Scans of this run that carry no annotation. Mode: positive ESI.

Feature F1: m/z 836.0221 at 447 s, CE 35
120.0803;4607 / 136.0752;9510 / 626.8344;6091 / 647.3528;4825
671.0331;6907 / 671.3672;8298 / 671.7028;5073 / 682.3638;7591
682.8652;5792 / 713.7188;4790 / 714.0538;6985 / 714.3875;6864
738.9062;5660 / 739.4065;5268 / 749.8400;4848 / 802.0886;9160
802.4226;9999 / 802.7571;8041 / 832.1232;4696

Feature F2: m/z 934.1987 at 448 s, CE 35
136.0752;8461 / 178.2925;7893 / 738.9052;5431 / 747.4080;5588
802.0864;7789 / 802.4221;9999 / 802.7567;6786 / 930.1417;6222
930.7378;7255 / 930.8940;7076 / 932.0762;7105 / 932.2526;7425

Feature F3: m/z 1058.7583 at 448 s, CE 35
117.6162;4743 / 117.6236;4373 / 117.6310;4674 / 117.6384;3832
136.0752;4133 / 178.2860;9715 / 237.1342;4561 / 1033.9449;5509
1034.0475;7050 / 1034.1466;7490 / 1034.2458;3784 / 1034.3431;4036
1034.4462;4438 / 1049.1343;4596 / 1052.1530;4078 / 1053.2493;4756
1055.3535;4738 / 1055.6001;6371 / 1055.6956;5770 / 1055.9573;5518
1056.0828;9999 / 1056.2937;4729 / 1056.4135;5073 / 1056.5582;4552
1056.7645;3832 / 1057.2261;6265

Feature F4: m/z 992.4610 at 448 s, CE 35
136.0752;2184 / 149.6035;1458 / 149.6137;2093 / 149.6239;1504
747.2089;1584 / 802.4234;1350 / 868.4767;1402 / 892.9932;1882
940.2203;1628 / 940.3151;2577 / 940.4962;1434 / 988.8948;2501
989.3207;1836 / 989.4676;2390 / 989.7807;2203 / 990.2676;3003
990.5239;3482 / 990.7651;1974 / 992.4551;9999

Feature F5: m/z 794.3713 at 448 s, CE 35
136.0752;3747 / 178.2874;7187 / 626.8341;2312 / 671.0331;3012
671.3662;3318 / 671.7004;3491 / 682.3638;3303 / 682.8635;2470
713.7186;3423 / 714.0544;3855 / 714.3872;2988 / 738.8984;2282
759.0750;2217 / 790.8177;2246 / 792.4202;2597 / 794.3698;9999

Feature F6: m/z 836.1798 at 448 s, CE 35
136.0752;3132 / 178.2902;9999 / 512.7687;1992 / 671.3646;2285
671.6990;2986 / 682.3658;2023 / 713.7193;2457 / 795.8050;4531
802.0862;3991 / 802.4221;2032 / 829.3740;1975 / 832.2105;2051
832.6844;2280 / 833.9631;3686 / 834.2317;3647 / 834.4495;2322

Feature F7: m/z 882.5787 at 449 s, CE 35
136.0753;3103 / 178.2912;2287 / 627.0836;2641 / 713.7173;3098
738.9061;2400 / 747.6079;2380 / 802.0856;2910 / 802.4220;4726
802.7528;2668 / 803.0883;2263 / 861.7040;2340 / 861.9539;4091
877.3673;2927 / 878.3696;2717 / 879.4017;2237 / 879.7374;2912
882.5802;9999

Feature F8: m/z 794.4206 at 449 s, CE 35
136.0751;2887 / 178.2903;9999 / 626.8326;2343 / 671.0327;3524
671.3677;4023 / 713.7177;3045 / 714.0545;2841 / 788.6873;2133
788.8416;2375 / 789.6567;2512 / 790.3058;2628 / 790.4566;2222
791.3138;2512 / 792.0711;2002 / 792.2635;2691 / 792.4153;2193
792.5149;2353

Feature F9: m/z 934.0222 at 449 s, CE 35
136.0751;2038 / 178.2883;9999 / 738.9049;1964 / 811.7769;1865
929.0755;2290 / 929.4399;2916 / 930.6005;2192 / 931.1295;4115
931.7844;5333 / 931.8935;2389 / 932.1349;3343 / 932.3124;4750
934.0160;2469

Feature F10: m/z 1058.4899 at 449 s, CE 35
891.7990;3811 / 892.9941;3437 / 919.6404;4096 / 1034.0444;7462
1034.2446;3630 / 1034.3457;7830 / 1037.8453;4462 / 1049.4897;3357
1050.5220;4067 / 1051.5543;3482 / 1053.0601;8781 / 1054.4839;4295
1055.0248;6119 / 1055.5352;3770 / 1055.6951;3324 / 1055.8872;9999
1056.4144;7314 / 1056.5558;3363

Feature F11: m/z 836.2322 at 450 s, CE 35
136.0752;4709 / 178.2877;6002 / 671.3673;5732 / 671.7001;4754
713.7169;4809 / 802.0868;4800 / 802.4198;7813 / 803.0876;3970
832.8539;6162 / 834.0187;9999 / 834.1288;5808

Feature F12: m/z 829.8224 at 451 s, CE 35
120.0804;196 / 129.1019;515 / 171.1124;122 / 187.1074;199
213.0865;206 / 816.6915;191 / 816.8163;255 / 816.9421;405
817.0667;737 / 817.1916;473 / 817.3176;334 / 817.4409;309
822.4396;160 / 823.9431;144 / 824.0663;159 / 824.1968;170
824.4420;122 / 824.5706;142 / 827.3213;271 / 827.4465;542
827.5726;492 / 827.6956;493 / 827.8212;432 / 827.9485;266
829.8198;9999

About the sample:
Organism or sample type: Homo sapiens
MS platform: Thermo Orbitrap Fusion Lumos Tribrid
Method: reversed-phase positive
Treatment: CD19 CAR T cell therapy
Clinical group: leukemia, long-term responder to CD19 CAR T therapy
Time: day 28 after CAR T infusion
Material: bone marrow serum
This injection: outcome: Long-term responders
Study: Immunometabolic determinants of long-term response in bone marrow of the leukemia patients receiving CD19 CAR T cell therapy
